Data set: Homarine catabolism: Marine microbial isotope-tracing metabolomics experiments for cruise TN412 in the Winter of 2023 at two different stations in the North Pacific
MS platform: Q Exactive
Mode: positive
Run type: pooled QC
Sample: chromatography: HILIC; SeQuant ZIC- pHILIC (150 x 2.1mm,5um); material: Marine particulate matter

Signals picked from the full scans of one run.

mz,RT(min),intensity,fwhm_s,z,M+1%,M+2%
174.871,11.32,5.0e4,4,-,-,-
244.118,11.32,4.6e4,8,-,-,-
356.118,11.32,4.3e4,9,-,-,-
160.097,11.32,3.6e4,17,-,-,-
173.916,11.32,3.6e4,6,-,-,-
215.164,11.32,3.5e4,15,-,-,-
239.139,11.34,2.6e5,226,-,-,-
210.076,11.34,1.2e5,7,-,-,-
192.087,11.34,8.4e4,11,-,-,-
60.058,11.34,5.8e4,5,-,-,-
101.108,11.34,5.0e4,20,-,-,-
138.907,11.34,4.9e4,5,-,-,-
174.087,11.34,4.7e4,19,-,-,-
67.055,11.34,4.2e4,30,-,-,-
294.155,11.35,1.5e5,8,-,-,-
72.081,11.35,9.8e4,14,-,-,-
116.017,11.35,8.6e4,116,-,-,-
112.062,11.35,3.9e4,10,-,-,-
101.985,11.35,3.8e4,21,-,-,-
272.970,11.37,1.5e5,74,-,-,-
206.907,11.37,4.9e4,10,-,-,-
139.972,11.37,4.7e4,11,-,-,-
138.938,11.37,4.5e4,10,-,-,-
219.989,11.37,4.3e4,13,-,-,-
146.081,11.37,3.9e4,19,-,-,-
125.108,11.37,3.1e4,22,-,-,-
238.854,11.38,3.2e4,7,-,-,-
223.096,11.38,3.0e4,17,-,-,-
204.910,11.40,9.8e4,9,-,-,-
290.269,11.40,3.0e4,17,-,-,-
100.025,11.41,2.7e5,10,-,-,-
86.097,11.41,2.1e5,39,-,-,-
102.034,11.41,6.8e4,49,-,-,-
137.082,11.43,1.1e5,6,-,-,-
87.092,11.43,1.0e5,22,-,-,-
161.063,11.43,6.0e4,10,-,-,-
96.056,11.43,4.1e4,28,-,-,-
152.082,11.43,4.1e4,6,-,-,-
202.108,11.43,3.9e4,17,-,-,-
122.007,11.44,2.7e5,8,-,-,-
112.087,11.44,1.7e5,6,-,-,-
180.073,11.44,6.9e4,10,-,-,-
107.071,11.44,4.5e4,38,-,-,-
392.288,11.44,3.8e4,12,-,-,-
165.114,11.44,3.8e4,20,-,-,-
62.982,11.46,2.4e5,70,-,-,-
101.071,11.46,1.9e5,6,-,-,-
140.082,11.46,1.3e5,6,-,-,-
143.049,11.46,1.1e5,14,-,-,-
123.067,11.46,9.3e4,6,-,-,-
76.076,11.46,5.6e4,17,-,-,-
149.082,11.46,5.3e4,7,-,-,-
236.149,11.46,5.2e4,10,-,-,-
127.087,11.46,4.8e4,15,-,-,-
284.927,11.46,4.6e4,11,-,-,-
195.088,11.46,4.5e4,4,-,-,-
166.098,11.46,4.1e4,26,-,-,-
142.086,11.46,3.9e4,61,-,-,-
88.051,11.46,3.4e4,38,-,-,-
89.060,11.46,3.3e4,21,-,-,-
244.903,11.46,3.2e4,7,-,-,-
69.045,11.46,3.1e4,11,-,-,-
220.118,11.47,1.2e5,11,-,-,-
60.058,11.47,6.0e4,12,-,-,-
99.045,11.47,5.8e4,13,-,-,-
216.095,11.47,5.0e4,83,-,-,-
260.912,11.47,4.4e4,13,-,-,-
233.063,11.47,4.4e4,10,-,-,-
400.244,11.47,3.4e4,30,-,-,-
226.937,11.49,1.1e5,15,-,-,-
91.054,11.50,1.0e5,5,-,-,-
140.021,11.50,4.3e4,34,-,-,-
95.061,11.52,9.6e4,186,-,-,-
112.087,11.54,2.0e5,4,-,-,-
97.076,11.54,1.3e5,5,-,-,-
122.072,11.54,1.1e5,11,-,-,-
95.050,11.54,1.0e5,19,-,-,-
136.087,11.54,6.1e4,12,-,-,-
216.123,11.54,5.4e4,9,-,-,-
103.087,11.54,5.4e4,27,-,-,-
144.102,11.54,5.2e4,16,-,-,-
227.976,11.54,5.1e4,12,-,-,-
99.067,11.54,4.6e4,10,-,-,-
114.067,11.54,4.6e4,19,-,-,-
142.061,11.54,3.5e4,17,-,-,-
109.076,11.54,3.4e4,17,-,-,-
124.051,11.54,3.1e4,12,-,-,-
169.986,11.56,2.5e5,11,-,-,-
242.115,11.56,2.4e5,10,-,-,-
148.004,11.56,1.5e5,10,-,-,-
218.139,11.56,1.4e5,10,-,-,-
246.111,11.56,7.8e4,11,-,-,-
244.079,11.56,6.7e4,24,-,-,-
230.045,11.56,6.5e4,10,-,-,-
241.155,11.56,6.3e4,96,-,-,-
204.056,11.56,6.1e4,12,-,-,-
272.126,11.56,5.7e4,9,-,-,-
159.065,11.56,4.7e4,15,-,-,-
100.040,11.56,4.0e4,28,-,-,-
94.547,11.56,3.9e4,17,-,-,-
248.170,11.56,3.2e4,11,-,-,-
178.059,11.56,3.1e4,7,-,-,-
257.267,11.56,3.0e4,7,-,-,-
340.036,11.57,1.1e5,10,-,-,-
194.078,11.57,5.2e4,9,-,-,-
338.051,11.57,4.0e4,11,-,-,-
93.045,11.57,3.9e4,19,-,-,-
157.074,11.57,3.6e4,21,-,-,-
162.076,11.57,3.4e4,13,-,-,-
193.134,11.57,3.4e4,19,-,-,-
339.264,11.57,3.4e4,28,-,-,-
132.066,11.59,2.0e5,12,-,-,-
230.079,11.59,7.9e4,11,-,-,-
192.009,11.59,6.2e4,10,-,-,-
225.207,11.59,6.1e4,109,-,-,-
280.139,11.59,4.7e4,10,-,-,-
189.018,11.59,4.2e4,13,-,-,-
348.070,11.59,4.2e4,13,-,-,-
210.059,11.59,4.1e4,6,-,-,-
187.984,11.59,3.5e4,11,-,-,-
332.076,11.60,2.0e5,14,-,-,-
184.073,11.60,1.9e5,9,-,-,-
91.052,11.60,8.4e4,4,-,-,-
133.074,11.60,7.7e4,10,-,-,-
106.087,11.60,7.5e4,42,-,-,-
111.075,11.60,3.2e4,13,-,-,-
60.058,11.62,6.4e4,12,-,-,-
270.148,11.62,5.7e4,9,-,-,-
73.065,11.62,5.2e4,42,-,-,-
362.084,11.62,4.2e4,8,-,-,-
184.046,11.62,3.6e4,21,-,-,-
143.019,11.62,3.3e4,20,-,-,-
152.029,11.62,3.3e4,8,-,-,-
130.047,11.64,3.0e5,10,-,-,-
483.061,11.64,2.2e5,10,1,21,-
259.107,11.64,1.9e5,11,-,-,-
261.120,11.64,1.8e5,13,-,-,-
93.070,11.64,1.0e5,47,-,-,-
269.035,11.64,9.5e4,218,-,-,-
221.019,11.64,8.4e4,8,-,-,-
125.000,11.64,8.1e4,10,-,-,-
296.066,11.64,6.6e4,8,-,-,-
537.195,11.64,4.7e4,4,-,-,-
353.936,11.64,4.4e4,50,-,-,-
198.974,11.64,3.5e4,11,-,-,-
229.011,11.64,3.4e4,12,-,-,-
324.077,11.64,3.3e4,65,-,-,-
336.088,11.65,1.8e5,10,-,-,-
321.106,11.65,1.1e5,11,-,-,-
302.074,11.65,8.2e4,9,-,-,-
320.072,11.65,7.0e4,13,-,-,-
174.011,11.65,5.4e4,10,-,-,-
165.051,11.65,4.9e4,13,-,-,-
491.180,11.65,4.6e4,8,-,-,-
186.983,11.65,4.2e4,22,-,-,-
259.190,11.65,3.6e4,8,-,-,-
257.037,11.65,3.1e4,5,-,-,-
165.001,11.67,4.9e4,23,-,-,-
316.188,11.67,4.5e4,21,-,-,-
140.107,11.67,3.2e4,6,-,-,-
60.065,11.68,1.9e5,364,-,-,-
159.077,11.68,8.7e4,12,-,-,-
198.124,11.68,6.6e4,9,-,-,-
134.081,11.68,5.6e4,12,-,-,-
313.176,11.68,3.4e4,14,-,-,-
88.076,11.70,2.8e5,40,-,-,-
148.043,11.70,1.6e5,9,-,-,-
193.095,11.70,5.7e4,18,-,-,-
198.950,11.70,4.8e4,21,-,-,-
188.092,11.70,3.7e4,8,-,-,-
183.161,11.70,3.2e4,66,-,-,-
250.111,11.70,3.2e4,6,-,-,-
363.140,11.71,6.5e4,10,-,-,-
354.099,11.71,4.5e4,53,-,-,-
77.039,11.71,3.8e4,47,-,-,-
100.025,11.73,2.9e5,21,-,-,-
294.952,11.73,5.7e4,20,-,-,-
317.193,11.74,5.0e4,16,-,-,-
298.909,11.74,3.7e4,9,-,-,-
91.055,11.76,1.1e5,38,-,-,-
64.017,11.76,1.0e5,68,-,-,-
129.066,11.76,9.6e4,11,-,-,-
284.197,11.76,3.5e4,28,-,-,-
383.400,11.76,3.0e4,73,-,-,-
180.052,11.78,3.4e4,9,-,-,-
245.150,11.78,3.4e4,10,-,-,-
122.007,11.81,3.5e5,71,-,-,-
82.538,11.81,9.7e4,82,-,-,-
94.546,11.81,5.9e4,6,-,-,-
161.129,11.81,3.2e4,19,-,-,-
120.066,11.82,2.7e5,11,-,-,-
120.972,11.82,2.1e5,38,-,-,-
140.047,11.82,1.0e5,10,-,-,-
95.050,11.82,9.7e4,41,-,-,-
235.034,11.82,4.9e4,11,-,-,-
195.069,11.82,4.7e4,10,-,-,-
110.027,11.82,4.0e4,9,-,-,-
360.324,11.82,3.3e4,34,-,-,-
139.015,11.86,3.1e5,10,-,-,-
102.092,11.86,1.8e5,557,-,-,-
297.053,11.86,8.0e4,10,-,-,-
353.049,11.86,5.3e4,8,-,-,-
89.055,11.86,3.4e4,5,-,-,-
213.052,11.87,1.7e5,11,-,-,-
98.985,11.87,1.2e5,12,-,-,-
143.011,11.87,3.2e4,35,-,-,-
84.012,11.89,9.0e4,40,-,-,-
335.032,11.89,3.2e4,7,-,-,-
169.058,11.90,2.1e5,9,-,-,-
204.123,11.90,1.0e5,18,-,-,-
89.055,11.90,6.5e4,7,-,-,-
88.058,11.90,5.9e4,11,-,-,-
250.051,11.90,5.4e4,13,-,-,-
202.108,11.90,4.7e4,12,-,-,-
290.269,11.90,4.1e4,21,-,-,-
97.029,11.90,3.3e4,10,-,-,-
210.072,11.90,3.1e4,7,-,-,-
153.090,11.92,2.5e5,11,-,-,-
131.047,11.92,2.0e5,11,1,13,-
85.042,11.92,6.1e4,12,-,-,-
382.130,11.92,5.2e4,22,-,-,-
151.090,11.92,4.9e4,7,-,-,-
161.092,11.92,4.8e4,13,-,-,-
102.055,11.92,4.4e4,11,-,-,-
134.064,11.92,4.2e4,11,-,-,-
314.145,11.92,4.1e4,6,-,-,-
331.049,11.92,3.8e4,11,-,-,-
223.063,11.92,3.2e4,11,-,-,-
152.093,11.93,2.1e5,10,-,-,-
135.067,11.93,1.7e5,10,-,-,-
136.064,11.93,1.2e5,10,-,-,-
101.071,11.93,1.2e5,16,-,-,-
313.051,11.93,8.1e4,11,-,-,-
171.077,11.93,7.6e4,9,-,-,-
219.048,11.93,7.4e4,17,-,-,-
269.087,11.93,4.7e4,9,-,-,-
191.040,11.93,4.4e4,8,-,-,-
152.087,11.93,4.3e4,12,-,-,-
192.069,11.93,4.0e4,12,-,-,-
332.084,11.93,3.3e4,6,-,-,-
135.061,11.93,3.2e4,14,-,-,-
150.087,11.93,3.1e4,12,-,-,-
151.084,11.93,3.1e4,10,-,-,-
154.087,11.95,6.7e4,12,-,-,-
124.004,11.95,6.0e4,25,-,-,-
122.970,11.95,3.9e4,36,-,-,-
274.274,11.95,3.7e4,47,-,-,-
241.030,11.95,3.4e4,10,-,-,-
353.031,11.95,3.3e4,10,-,-,-
85.029,11.96,4.8e4,10,-,-,-
177.025,12.01,3.3e4,11,-,-,-
146.092,12.03,1.7e5,10,-,-,-
155.043,12.03,8.7e4,12,-,-,-
216.123,12.03,8.6e4,10,-,-,-
121.973,12.03,4.0e4,52,-,-,-
133.061,12.04,3.3e5,12,-,-,-
87.056,12.04,5.0e4,15,-,-,-
274.910,12.04,3.4e4,26,-,-,-
179.997,12.04,3.1e4,39,-,-,-
60.058,12.06,6.4e4,5,-,-,-
124.004,12.06,4.6e4,6,-,-,-
261.056,12.06,3.9e4,9,-,-,-
128.082,12.06,3.0e4,16,-,-,-
326.884,12.07,4.2e4,24,-,-,-
226.937,12.09,2.0e5,43,-,-,-
168.946,12.09,8.3e4,37,-,-,-
268.893,12.09,7.7e4,37,-,-,-
178.963,12.09,4.9e4,53,-,-,-
212.074,12.09,3.7e4,7,-,-,-
292.908,12.10,1.1e5,31,1,17,-
134.081,12.12,4.4e4,9,-,-,-
120.973,12.14,2.4e5,38,-,-,-
90.055,12.14,1.9e5,4,-,-,-
244.935,12.14,1.0e5,44,-,-,-
284.927,12.14,9.0e4,26,-,-,-
234.918,12.14,8.1e4,43,-,-,-
260.912,12.14,7.5e4,38,-,-,-
130.159,12.14,4.0e4,75,-,-,-
222.953,12.14,3.9e4,49,-,-,-
286.151,12.14,3.2e4,14,-,-,-
202.922,12.15,1.8e5,50,-,-,-
136.950,12.15,5.1e4,56,-,-,-
203.956,12.15,4.5e4,51,-,-,-
308.886,12.15,3.7e4,9,-,-,-
245.969,12.15,3.3e4,40,-,-,-
236.953,12.15,3.2e4,38,-,-,-
219.989,12.17,5.7e4,37,-,-,-
184.083,12.17,3.4e4,10,-,-,-
103.051,12.17,3.0e4,30,-,-,-
88.076,12.18,2.8e5,29,-,-,-
245.099,12.18,1.3e5,16,2,37,-
188.942,12.18,6.6e4,36,-,-,-
60.058,12.18,5.1e4,8,-,-,-
325.113,12.18,3.8e4,13,-,-,-
149.023,12.20,2.9e5,695,-,-,-
360.150,12.20,2.1e5,13,1,16,-
266.124,12.20,9.7e4,13,-,-,-
288.924,12.20,3.2e4,17,-,-,-
112.175,12.20,3.0e4,11,-,-,-
91.055,12.22,1.1e5,4,-,-,-
220.920,12.22,9.4e4,55,1,17,-
112.051,12.22,3.7e4,8,-,-,-
319.114,12.23,6.2e4,10,-,-,-
240.142,12.23,4.3e4,103,-,-,-
263.106,12.23,3.2e4,9,-,-,-
340.036,12.23,3.2e4,9,-,-,-
195.975,12.25,7.0e4,57,-,-,-
72.045,12.25,3.7e4,18,-,-,-
124.004,12.26,5.9e4,25,-,-,-
237.987,12.26,4.3e4,25,-,-,-
80.980,12.26,3.3e4,26,-,-,-
130.933,12.26,3.0e4,29,-,-,-
341.104,12.28,4.2e4,95,-,-,-
223.987,12.28,3.2e4,35,-,-,-
354.051,12.29,5.2e4,19,-,-,-
168.044,12.29,5.2e4,13,-,-,-
60.058,12.29,4.7e4,7,-,-,-
358.880,12.29,3.7e4,38,-,-,-
87.045,12.31,2.8e5,10,1,7,-
88.040,12.31,1.1e5,12,-,-,-
105.068,12.31,3.4e4,10,-,-,-
69.034,12.32,4.4e4,11,-,-,-
370.053,12.32,3.2e4,16,-,-,-
348.071,12.34,2.8e5,14,-,-,-
60.045,12.34,1.2e5,109,-,-,-
392.288,12.34,3.1e4,42,-,-,-
162.076,12.35,4.2e4,11,-,-,-
215.089,12.35,3.4e4,7,-,-,-
150.014,12.37,4.8e4,9,-,-,-
95.050,12.39,8.4e4,11,-,-,-
189.994,12.39,3.7e4,10,-,-,-
361.183,12.39,3.6e4,12,-,-,-
149.117,12.39,3.2e4,68,-,-,-
60.058,12.42,6.1e4,6,-,-,-
210.097,12.42,4.2e4,12,-,-,-
190.071,12.45,1.2e5,11,-,-,-
180.062,12.45,8.2e4,11,-,-,-
338.182,12.45,4.2e4,18,-,-,-
283.958,12.45,3.8e4,7,-,-,-
177.994,12.47,1.0e5,11,-,-,-
260.027,12.47,6.3e4,11,-,-,-
243.966,12.47,4.8e4,13,-,-,-
179.028,12.47,3.9e4,7,-,-,-
238.045,12.48,1.3e5,11,-,-,-
259.943,12.48,3.1e4,9,-,-,-
112.062,12.50,5.8e4,15,-,-,-
203.114,12.50,4.2e4,9,-,-,-
99.056,12.51,9.7e4,52,-,-,-
349.124,12.55,8.6e4,12,-,-,-
308.116,12.55,3.7e4,11,-,-,-
119.069,12.56,1.3e5,241,-,-,-
89.055,12.56,1.2e5,5,-,-,-
145.061,12.56,4.0e4,16,-,-,-
144.982,12.58,1.6e5,310,-,-,-
118.062,12.58,1.6e5,10,-,-,-
100.113,12.58,1.1e5,55,-,-,-
168.079,12.58,1.0e5,20,-,-,-
274.069,12.58,9.4e4,9,-,-,-
193.095,12.58,5.5e4,19,-,-,-
253.999,12.58,5.4e4,14,-,-,-
202.071,12.58,4.5e4,13,-,-,-
307.006,12.58,3.4e4,13,-,-,-
355.967,12.58,3.1e4,11,-,-,-
371.944,12.58,3.1e4,13,-,-,-
95.050,12.59,1.2e5,11,-,-,-
70.066,12.59,6.7e4,36,-,-,-
77.039,12.59,4.6e4,31,-,-,-
136.064,12.61,1.7e5,7,-,-,-
214.006,12.61,1.6e5,13,-,-,-
82.538,12.61,1.0e5,29,-,-,-
233.124,12.61,5.7e4,17,-,-,-
133.060,12.61,5.1e4,11,-,-,-
91.042,12.61,4.1e4,31,-,-,-
178.123,12.61,4.0e4,39,-,-,-
112.051,12.61,3.3e4,12,-,-,-
383.029,12.61,3.3e4,10,-,-,-
131.047,12.63,2.4e5,10,1,10,-
98.072,12.63,1.9e5,54,-,-,-
211.057,12.63,1.8e5,11,-,-,-
152.068,12.63,1.4e5,9,-,-,-
339.065,12.63,1.1e5,8,-,-,-
227.034,12.63,9.9e4,10,-,-,-
146.980,12.63,8.2e4,189,-,-,-
361.047,12.63,7.9e4,9,-,-,-
229.067,12.63,6.6e4,9,-,-,-
87.049,12.63,5.0e4,7,-,-,-
291.029,12.63,4.8e4,15,-,-,-
337.969,12.63,4.8e4,15,-,-,-
216.095,12.63,4.5e4,13,-,-,-
383.042,12.63,4.2e4,9,-,-,-
139.123,12.63,3.7e4,50,-,-,-
134.057,12.63,3.7e4,12,-,-,-
336.326,12.63,3.6e4,82,-,-,-
289.995,12.63,3.5e4,14,-,-,-
272.172,12.63,3.4e4,15,-,-,-
294.148,12.63,3.2e4,6,-,-,-
445.165,12.63,3.1e4,10,-,-,-
285.145,12.64,3.3e5,14,2,30,-
170.042,12.64,3.1e5,8,1,9,-
151.071,12.64,2.6e5,9,-,-,-
